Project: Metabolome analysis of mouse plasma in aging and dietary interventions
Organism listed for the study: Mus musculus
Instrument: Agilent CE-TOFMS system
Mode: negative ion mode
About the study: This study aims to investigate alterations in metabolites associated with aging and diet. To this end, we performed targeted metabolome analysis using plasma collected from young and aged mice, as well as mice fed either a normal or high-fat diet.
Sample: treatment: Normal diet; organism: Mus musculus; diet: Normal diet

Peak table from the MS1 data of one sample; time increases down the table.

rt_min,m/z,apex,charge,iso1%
3.61,60.437,4.5e3,-,-
3.61,61.190,2.4e3,-,-
3.64,120.588,3.6e3,-,-
3.64,118.085,2.0e3,-,-
3.65,60.645,3.6e3,-,-
3.65,118.958,1.7e3,-,-
3.65,121.676,1.7e3,-,-
3.65,118.984,1.6e3,-,-
3.66,59.954,7.7e3,-,-
3.66,61.145,2.5e3,-,-
3.67,121.374,1.9e3,-,-
3.67,61.509,1.9e3,-,-
3.67,96.973,1.6e3,-,-
3.67,61.701,1.6e3,-,-
3.68,58.967,4.3e3,-,-
3.68,134.044,2.5e3,-,-
3.68,194.984,2.1e3,-,-
3.68,121.573,1.8e3,-,-
3.69,60.093,1.0e4,-,-
3.69,92.280,3.2e3,-,-
3.69,92.324,2.9e3,-,-
3.69,118.895,1.7e3,-,-
3.70,61.318,2.0e3,-,-
3.71,120.722,3.3e3,-,-
3.73,61.195,2.4e3,-,-
3.74,61.299,2.1e3,-,-
3.77,118.224,2.3e3,-,-
3.77,118.249,2.2e3,-,-
3.78,60.410,4.5e3,-,-
3.80,119.777,1.0e4,-,-
3.81,120.946,2.8e3,-,-
3.81,106.022,1.9e3,-,-
3.83,77.993,3.3e3,-,-
3.83,121.779,1.6e3,-,-
3.84,92.191,4.3e3,-,-
3.85,118.413,2.0e3,-,-
3.85,61.381,1.9e3,-,-
3.86,61.509,1.9e3,-,-
3.87,62.028,2.4e3,-,-
3.87,118.730,1.7e3,-,-
